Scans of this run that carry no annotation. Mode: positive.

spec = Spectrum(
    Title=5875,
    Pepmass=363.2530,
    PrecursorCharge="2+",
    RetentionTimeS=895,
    m_z=[54.4213, 57.0700, 81.3609, 99.1166, 121.2034, 145.0256, 149.0230, 190.1284, 303.9743, 327.0693, 335.7847, 356.3418],
    intensity=[14, 956, 13, 25, 18, 15, 999, 15, 14, 15, 16, 16]
)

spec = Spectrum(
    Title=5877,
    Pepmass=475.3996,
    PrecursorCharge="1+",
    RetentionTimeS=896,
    m_z=[64.9774, 90.9281, 105.9421, 110.9989, 153.0027, 155.0181, 171.0134, 272.0901, 304.0359, 407.1958],
    intensity=[396, 222, 236, 219, 282, 400, 999, 240, 279, 267]
)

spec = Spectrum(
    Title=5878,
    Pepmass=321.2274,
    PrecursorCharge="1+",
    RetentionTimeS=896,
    m_z=[69.0697, 80.9478, 98.9838, 108.1404, 120.9130, 260.0843, 269.8952],
    intensity=[431, 667, 999, 395, 422, 577, 544]
)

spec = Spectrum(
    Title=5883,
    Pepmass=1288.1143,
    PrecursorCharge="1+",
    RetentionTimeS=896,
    m_z=[111.0388, 563.9307, 697.1766, 698.3334, 705.5859, 855.0035, 987.8359, 1094.8931, 1288.1074],
    intensity=[54, 69, 76, 75, 892, 69, 260, 77, 999]
)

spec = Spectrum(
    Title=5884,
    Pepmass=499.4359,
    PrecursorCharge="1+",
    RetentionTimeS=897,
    m_z=[106.9820, 137.0087, 153.0030, 155.0189, 171.0137, 223.1175, 239.1122, 391.3055, 475.4011],
    intensity=[21, 37, 217, 202, 999, 70, 197, 122, 106]
)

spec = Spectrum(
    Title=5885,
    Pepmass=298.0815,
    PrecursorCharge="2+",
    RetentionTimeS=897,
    m_z=[73.0467, 91.0573, 226.0428, 266.0191, 267.9984, 282.0503, 283.0299, 284.0299, 300.0616],
    intensity=[21, 19, 15, 15, 27, 99, 14, 214, 999]
)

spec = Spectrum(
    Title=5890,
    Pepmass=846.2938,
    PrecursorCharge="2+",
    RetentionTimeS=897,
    m_z=[91.0572, 95.0852, 149.0448, 149.6809, 167.0553, 184.0725, 221.0827, 225.0424, 239.0951, 295.1022, 299.0599, 517.4507, 575.5005, 732.8588],
    intensity=[129, 124, 135, 137, 348, 247, 263, 663, 999, 254, 592, 118, 308, 121]
)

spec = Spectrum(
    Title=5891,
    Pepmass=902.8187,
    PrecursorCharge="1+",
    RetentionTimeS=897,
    m_z=[81.0699, 184.0730, 212.7703, 279.0727, 395.9557, 653.0272],
    intensity=[140, 999, 130, 144, 163, 176]
)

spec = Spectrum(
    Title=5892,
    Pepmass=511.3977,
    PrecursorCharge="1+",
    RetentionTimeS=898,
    m_z=[162.8684, 392.7753, 430.7306, 491.5302],
    intensity=[694, 999, 741, 803]
)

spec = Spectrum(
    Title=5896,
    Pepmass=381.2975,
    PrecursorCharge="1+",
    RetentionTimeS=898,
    m_z=[103.0316, 214.9840, 270.7876, 307.0079, 381.2938],
    intensity=[128, 235, 140, 147, 999]
)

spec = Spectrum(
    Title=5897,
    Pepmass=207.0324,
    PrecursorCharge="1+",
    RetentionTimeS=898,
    m_z=[60.0556, 64.9772, 95.9552, 103.0056, 109.0646, 189.1646, 207.0323],
    intensity=[959, 309, 363, 421, 330, 483, 999]
)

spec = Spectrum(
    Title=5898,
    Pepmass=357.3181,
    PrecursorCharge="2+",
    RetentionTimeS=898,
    m_z=[61.0105, 75.0258, 77.0053, 79.0210, 80.9479, 95.0158, 105.0363, 113.0262, 117.0730, 123.0410, 131.0883, 209.0778, 329.7013, 355.4866],
    intensity=[60, 34, 166, 64, 35, 999, 47, 37, 53, 30, 41, 62, 33, 28]
)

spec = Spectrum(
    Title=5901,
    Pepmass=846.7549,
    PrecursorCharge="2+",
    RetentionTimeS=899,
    m_z=[67.0543, 81.0697, 95.0855, 97.1011, 109.1011, 135.1171, 167.0554, 184.0727, 221.0841, 225.0433, 239.0944, 264.2682, 299.0609, 575.4981],
    intensity=[270, 283, 209, 194, 186, 213, 403, 206, 214, 669, 999, 408, 487, 367]
)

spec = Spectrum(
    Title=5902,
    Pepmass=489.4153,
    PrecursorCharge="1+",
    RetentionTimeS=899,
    m_z=[57.0147, 61.9838, 185.0311, 209.0773, 214.8603],
    intensity=[783, 832, 914, 996, 999]
)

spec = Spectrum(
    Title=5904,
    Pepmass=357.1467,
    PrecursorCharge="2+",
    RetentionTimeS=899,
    m_z=[61.0104, 62.9898, 75.0261, 77.0051, 79.0208, 93.0366, 95.0157, 105.0365, 113.0259, 117.0728, 123.0412, 209.0773, 309.3463, 357.1461],
    intensity=[74, 34, 36, 175, 34, 34, 999, 66, 31, 63, 51, 57, 31, 417]
)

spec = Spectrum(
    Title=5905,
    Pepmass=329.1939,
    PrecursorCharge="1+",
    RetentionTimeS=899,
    m_z=[98.9840, 123.0417, 137.0573, 138.0647, 174.9920, 183.0625, 197.0785, 255.1188, 297.8463, 329.1951],
    intensity=[999, 89, 57, 72, 97, 86, 110, 149, 57, 95]
)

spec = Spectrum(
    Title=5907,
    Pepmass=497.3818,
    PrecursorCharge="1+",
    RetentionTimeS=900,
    m_z=[54.9983, 89.0970, 120.9120, 209.8553, 240.1455, 265.0284, 356.1065, 410.2709, 416.0027, 474.1382, 497.3800],
    intensity=[339, 467, 499, 477, 393, 469, 666, 476, 433, 442, 999]
)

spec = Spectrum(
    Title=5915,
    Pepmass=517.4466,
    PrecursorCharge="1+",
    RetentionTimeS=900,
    m_z=[140.0981, 215.2559, 257.7360, 271.8161],
    intensity=[781, 840, 928, 999]
)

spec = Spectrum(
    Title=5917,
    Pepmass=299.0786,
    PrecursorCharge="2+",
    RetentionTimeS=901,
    m_z=[62.9816, 91.0571, 91.9970, 113.5918, 124.9772, 128.1986, 139.6886, 180.5509, 188.8853, 267.0173, 268.9961, 283.0483, 285.0279, 301.0586],
    intensity=[12, 21, 23, 10, 11, 11, 11, 12, 11, 24, 33, 66, 179, 999]
)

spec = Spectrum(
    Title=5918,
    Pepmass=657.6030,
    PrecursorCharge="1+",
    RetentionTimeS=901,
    m_z=[105.0698, 182.0699, 272.7903, 358.3089, 384.3231, 454.7578],
    intensity=[982, 228, 295, 999, 406, 246]
)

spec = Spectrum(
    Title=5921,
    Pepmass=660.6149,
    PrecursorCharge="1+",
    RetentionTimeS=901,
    m_z=[53.9163, 54.0239, 91.9978, 153.0032, 155.0188, 171.0135, 264.2007, 264.2675, 354.3557, 373.8521, 391.3047, 493.4074, 593.6726, 643.5854],
    intensity=[31, 35, 86, 215, 289, 999, 45, 111, 44, 46, 446, 53, 50, 237]
)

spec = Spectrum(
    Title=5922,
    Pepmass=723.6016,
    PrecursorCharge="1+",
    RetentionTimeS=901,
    m_z=[91.9979, 254.8760, 483.4982, 723.5990],
    intensity=[139, 71, 97, 999]
)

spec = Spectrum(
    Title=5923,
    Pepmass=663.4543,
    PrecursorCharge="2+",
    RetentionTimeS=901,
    m_z=[57.0699, 71.1904, 77.0908, 89.5152, 91.9921, 101.7185, 144.0991, 144.1473, 162.5989, 383.1413, 439.2050, 443.9460, 495.2656, 551.3231],
    intensity=[98, 85, 99, 87, 183, 98, 83, 106, 88, 170, 442, 110, 999, 341]
)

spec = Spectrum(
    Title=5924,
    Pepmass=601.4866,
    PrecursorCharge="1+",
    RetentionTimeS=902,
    m_z=[95.0851, 120.8541, 197.0106, 198.9897, 212.9693, 213.0065, 214.9857, 229.0006, 230.9790, 232.9950, 247.0112, 281.1050, 344.7224, 601.4812],
    intensity=[126, 107, 206, 130, 116, 492, 333, 999, 117, 152, 177, 110, 125, 283]
)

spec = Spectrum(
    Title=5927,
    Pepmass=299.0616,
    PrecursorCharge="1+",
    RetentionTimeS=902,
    m_z=[57.0699, 62.9819, 73.0469, 89.0550, 91.0572, 112.9744, 135.0029, 267.0171, 268.9961, 281.0595, 283.0479, 285.0270, 299.0614],
    intensity=[50, 66, 143, 71, 122, 71, 97, 68, 136, 88, 540, 999, 248]
)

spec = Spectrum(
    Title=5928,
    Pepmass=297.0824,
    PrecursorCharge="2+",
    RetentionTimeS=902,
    m_z=[73.0467, 91.0572, 225.0427, 265.0193, 266.9984, 281.0504, 283.0299, 299.0611],
    intensity=[26, 35, 25, 17, 32, 111, 199, 999]
)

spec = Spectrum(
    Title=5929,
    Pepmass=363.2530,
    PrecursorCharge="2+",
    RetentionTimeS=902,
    m_z=[57.0700, 65.9181, 71.0855, 89.0590, 99.1160, 102.1627, 104.9918, 109.4068, 140.9906, 149.0230, 167.0344, 216.5603, 294.7886, 316.0159],
    intensity=[945, 14, 18, 18, 21, 15, 25, 14, 16, 999, 18, 16, 18, 17]
)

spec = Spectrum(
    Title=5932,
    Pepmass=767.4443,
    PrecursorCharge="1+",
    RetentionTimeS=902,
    m_z=[89.0609, 151.1780, 196.2037, 199.8271, 237.1736, 325.8173, 604.7496],
    intensity=[733, 802, 712, 738, 793, 779, 999]
)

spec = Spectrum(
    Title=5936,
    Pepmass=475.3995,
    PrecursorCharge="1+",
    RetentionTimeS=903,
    m_z=[64.0581, 64.9774, 71.9926, 91.0916, 91.9908, 123.9582, 134.1057, 171.0132],
    intensity=[253, 427, 222, 241, 443, 280, 249, 999]
)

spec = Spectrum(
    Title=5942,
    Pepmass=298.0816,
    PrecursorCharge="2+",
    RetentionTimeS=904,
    m_z=[91.0571, 225.0419, 226.0438, 266.0186, 267.9994, 282.0509, 283.0323, 284.0305, 300.0616],
    intensity=[25, 11, 13, 16, 26, 112, 15, 164, 999]
)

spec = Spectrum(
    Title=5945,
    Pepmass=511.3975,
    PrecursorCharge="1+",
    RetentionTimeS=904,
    m_z=[73.9793, 80.9479, 173.7866, 225.8521, 272.7531],
    intensity=[588, 684, 822, 732, 999]
)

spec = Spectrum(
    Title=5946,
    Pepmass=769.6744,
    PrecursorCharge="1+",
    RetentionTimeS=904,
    m_z=[59.8871, 99.0163, 128.1061, 184.0727, 197.0103, 213.0066, 214.9849, 229.0010, 247.0123, 258.9926, 272.7511, 336.6555, 355.3491, 769.6647],
    intensity=[101, 112, 118, 218, 170, 357, 296, 999, 159, 117, 121, 158, 139, 171]
)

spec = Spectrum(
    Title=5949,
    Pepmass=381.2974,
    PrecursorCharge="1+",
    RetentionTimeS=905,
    m_z=[63.9401, 80.0389, 151.1493, 214.9855, 381.2929],
    intensity=[177, 166, 205, 267, 999]
)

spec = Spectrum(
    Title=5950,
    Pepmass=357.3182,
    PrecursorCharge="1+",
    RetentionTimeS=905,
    m_z=[61.0104, 75.0261, 77.0051, 79.0208, 93.0361, 95.0157, 105.0365, 113.0269, 117.0729, 123.0404, 131.0883, 209.0792],
    intensity=[65, 46, 205, 60, 54, 999, 70, 25, 58, 26, 44, 32]
)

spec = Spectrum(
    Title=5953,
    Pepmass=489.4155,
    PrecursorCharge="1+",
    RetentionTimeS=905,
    m_z=[51.9372, 60.0575, 75.0573, 103.0735, 121.0795, 123.0411, 196.9489, 246.8337, 319.7891, 343.9905, 364.8539, 390.8189],
    intensity=[562, 623, 608, 773, 700, 814, 704, 999, 891, 819, 769, 995]
)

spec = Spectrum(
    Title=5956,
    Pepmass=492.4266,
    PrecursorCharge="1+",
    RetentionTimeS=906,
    m_z=[88.9647, 153.0026, 155.0180, 171.0135, 227.9213, 239.1122, 388.6673, 390.7128, 391.3042, 475.3996],
    intensity=[68, 196, 150, 999, 69, 307, 78, 101, 282, 486]
)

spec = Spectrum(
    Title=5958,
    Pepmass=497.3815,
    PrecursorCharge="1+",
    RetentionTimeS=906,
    m_z=[51.9490, 59.0713, 219.0367, 293.7789, 370.8072, 497.3808],
    intensity=[281, 294, 368, 363, 381, 999]
)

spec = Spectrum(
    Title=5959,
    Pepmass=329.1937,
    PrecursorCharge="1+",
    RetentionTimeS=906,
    m_z=[98.9839, 123.0417, 137.0573, 165.0712, 174.9922, 183.0625, 197.0784, 231.9424, 233.2143, 255.1199, 329.1938],
    intensity=[999, 178, 106, 76, 123, 119, 174, 72, 76, 190, 84]
)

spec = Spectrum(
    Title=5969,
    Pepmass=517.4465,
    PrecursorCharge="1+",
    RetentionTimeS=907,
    m_z=[53.8981, 60.0133, 67.0107, 80.9475, 119.9817, 135.0807, 195.9978, 297.0471, 343.4152, 371.4512],
    intensity=[603, 569, 582, 759, 778, 999, 739, 884, 798, 806]
)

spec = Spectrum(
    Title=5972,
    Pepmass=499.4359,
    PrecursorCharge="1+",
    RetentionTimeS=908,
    m_z=[129.9583, 130.0625, 137.0085, 153.0032, 155.0186, 171.0136, 221.1016, 223.1179, 239.1118, 271.9668, 355.0677, 391.3040, 463.9424, 475.4001],
    intensity=[18, 18, 28, 213, 209, 999, 27, 62, 161, 20, 21, 83, 21, 109]
)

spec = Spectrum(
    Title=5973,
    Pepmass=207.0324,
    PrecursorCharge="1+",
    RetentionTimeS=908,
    m_z=[60.0556, 61.9858, 64.9774, 76.9895, 143.8209, 189.1630, 207.0310],
    intensity=[999, 269, 485, 273, 339, 357, 368]
)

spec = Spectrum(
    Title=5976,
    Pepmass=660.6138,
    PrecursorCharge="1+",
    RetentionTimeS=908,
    m_z=[85.0081, 125.1318, 153.0031, 155.0188, 171.0136, 223.1884, 272.0691, 274.3029, 355.6600, 391.3053, 407.2983, 643.5816, 660.6169],
    intensity=[39, 39, 195, 190, 999, 40, 41, 51, 45, 280, 46, 163, 58]
)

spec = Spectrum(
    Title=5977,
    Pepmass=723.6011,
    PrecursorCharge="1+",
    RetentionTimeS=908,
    m_z=[51.8351, 58.3067, 59.3639, 99.7131, 126.3845, 221.0172, 451.0268, 723.5983],
    intensity=[53, 68, 64, 70, 76, 83, 85, 999]
)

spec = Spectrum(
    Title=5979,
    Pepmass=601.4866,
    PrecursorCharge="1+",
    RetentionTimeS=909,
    m_z=[197.0103, 198.1685, 198.9912, 204.7943, 213.0062, 214.9853, 229.0010, 232.9971, 245.2431, 247.0109, 251.7520, 267.0900, 387.0538, 601.4855],
    intensity=[172, 111, 115, 133, 310, 526, 999, 120, 114, 133, 107, 190, 123, 293]
)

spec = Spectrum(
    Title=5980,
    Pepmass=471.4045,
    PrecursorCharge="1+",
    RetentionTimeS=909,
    m_z=[89.0594, 135.0290, 151.0239, 153.0394, 167.0189, 169.0344, 171.0139, 185.0294, 215.2563, 219.1225, 235.1181, 237.1332, 253.1284, 405.3188],
    intensity=[49, 73, 187, 525, 367, 924, 92, 999, 48, 68, 54, 383, 69, 208]
)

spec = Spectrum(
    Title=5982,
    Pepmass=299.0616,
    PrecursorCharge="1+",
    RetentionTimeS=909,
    m_z=[62.9817, 73.0466, 77.9810, 91.0571, 227.0398, 267.0175, 268.9951, 271.9845, 281.0628, 283.0501, 285.0275, 299.0626],
    intensity=[76, 76, 47, 173, 92, 71, 152, 55, 63, 426, 999, 284]
)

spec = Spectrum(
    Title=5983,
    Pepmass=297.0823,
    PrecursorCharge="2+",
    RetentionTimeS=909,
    m_z=[73.0467, 91.0572, 225.0424, 265.0181, 266.9987, 281.0504, 283.0299, 299.0610],
    intensity=[22, 34, 32, 13, 36, 110, 187, 999]
)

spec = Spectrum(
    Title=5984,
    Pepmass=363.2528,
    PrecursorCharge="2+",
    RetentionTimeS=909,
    m_z=[55.3425, 57.0700, 60.2623, 69.2857, 75.1089, 91.0271, 93.0460, 99.1167, 108.3596, 144.1593, 149.0231, 163.0005, 167.0338],
    intensity=[11, 962, 11, 16, 14, 14, 15, 20, 14, 15, 999, 15, 28]
)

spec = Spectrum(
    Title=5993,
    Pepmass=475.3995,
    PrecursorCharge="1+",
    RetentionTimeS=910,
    m_z=[53.9716, 64.9775, 90.9423, 134.0824, 171.0136, 197.7854, 214.9077, 357.1479, 403.0333, 422.2333],
    intensity=[254, 363, 243, 268, 999, 292, 302, 379, 330, 321]
)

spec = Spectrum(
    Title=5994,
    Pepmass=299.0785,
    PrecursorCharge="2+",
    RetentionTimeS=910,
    m_z=[73.0467, 91.0570, 119.5616, 135.0025, 147.1760, 148.2927, 152.0448, 168.4378, 257.5560, 267.0169, 268.9933, 283.0490, 285.0272, 301.0587],
    intensity=[14, 26, 15, 23, 11, 10, 10, 11, 11, 17, 24, 94, 198, 999]
)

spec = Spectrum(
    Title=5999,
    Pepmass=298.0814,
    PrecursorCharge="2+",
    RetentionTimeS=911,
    m_z=[73.0466, 91.0571, 225.0421, 226.0428, 266.0197, 267.9966, 282.0506, 283.0280, 284.0306, 300.0616],
    intensity=[19, 24, 12, 14, 19, 35, 120, 12, 199, 999]
)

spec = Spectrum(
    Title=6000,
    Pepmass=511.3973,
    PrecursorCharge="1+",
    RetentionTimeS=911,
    m_z=[91.9980, 106.9875, 374.9863, 467.4811, 484.3629, 511.3948],
    intensity=[981, 820, 810, 813, 818, 999]
)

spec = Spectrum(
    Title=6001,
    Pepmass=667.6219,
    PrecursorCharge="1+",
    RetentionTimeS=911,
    m_z=[105.0698, 107.8510, 131.0856, 137.0082, 153.0032, 155.0184, 171.0136, 172.9945, 182.0979, 384.3246, 386.3409, 391.3051],
    intensity=[87, 32, 38, 36, 182, 222, 999, 35, 37, 77, 97, 195]
)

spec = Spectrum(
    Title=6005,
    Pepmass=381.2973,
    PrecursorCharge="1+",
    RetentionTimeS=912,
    m_z=[56.2709, 60.1848, 60.3541, 126.7364, 323.7304, 381.2941],
    intensity=[126, 144, 163, 193, 190, 999]
)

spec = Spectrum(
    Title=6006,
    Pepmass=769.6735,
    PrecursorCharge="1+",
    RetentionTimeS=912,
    m_z=[213.0056, 214.9863, 229.0014, 247.0125, 515.5386, 548.7084, 686.2545, 730.6869],
    intensity=[297, 398, 999, 261, 243, 226, 220, 215]
)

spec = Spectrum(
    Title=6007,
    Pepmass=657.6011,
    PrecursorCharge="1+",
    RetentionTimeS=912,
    m_z=[105.0695, 106.0007, 136.1772, 184.8982, 358.3082, 384.3246],
    intensity=[530, 249, 228, 237, 999, 702]
)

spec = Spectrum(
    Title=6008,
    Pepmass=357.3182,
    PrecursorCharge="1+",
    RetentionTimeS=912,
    m_z=[61.0104, 75.0261, 77.0051, 79.0208, 93.0366, 95.0156, 105.0365, 113.0258, 117.0726, 123.0414, 131.0891, 146.8446, 209.0775, 272.7969],
    intensity=[69, 44, 156, 55, 56, 999, 63, 28, 75, 33, 32, 26, 73, 28]
)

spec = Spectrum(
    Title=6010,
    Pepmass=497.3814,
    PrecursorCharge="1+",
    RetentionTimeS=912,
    m_z=[135.8641, 255.1654, 385.3086, 414.2459, 497.3815],
    intensity=[583, 510, 541, 534, 999]
)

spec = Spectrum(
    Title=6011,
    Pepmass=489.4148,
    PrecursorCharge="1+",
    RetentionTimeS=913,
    m_z=[165.8241, 197.0802, 247.3101, 253.8711],
    intensity=[874, 844, 968, 999]
)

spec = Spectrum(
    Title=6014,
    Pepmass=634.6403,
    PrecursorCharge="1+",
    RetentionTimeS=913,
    m_z=[60.0385, 61.0657, 67.9819, 124.8366, 139.0816, 242.1629, 252.2687, 264.2681, 265.2719, 266.2746, 270.9947, 282.2782, 321.1017, 556.4042],
    intensity=[23, 26, 24, 26, 33, 31, 136, 999, 49, 87, 32, 136, 34, 40]
)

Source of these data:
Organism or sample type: Homo sapiens
Mass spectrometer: Thermo Q Exactive Orbitrap
Material: lung cancer cells
Time: 24 hours
Strain: A549
Genotype: wild type
Method: reversed phase C18, positive mode
This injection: sample source: A549 cell line
Data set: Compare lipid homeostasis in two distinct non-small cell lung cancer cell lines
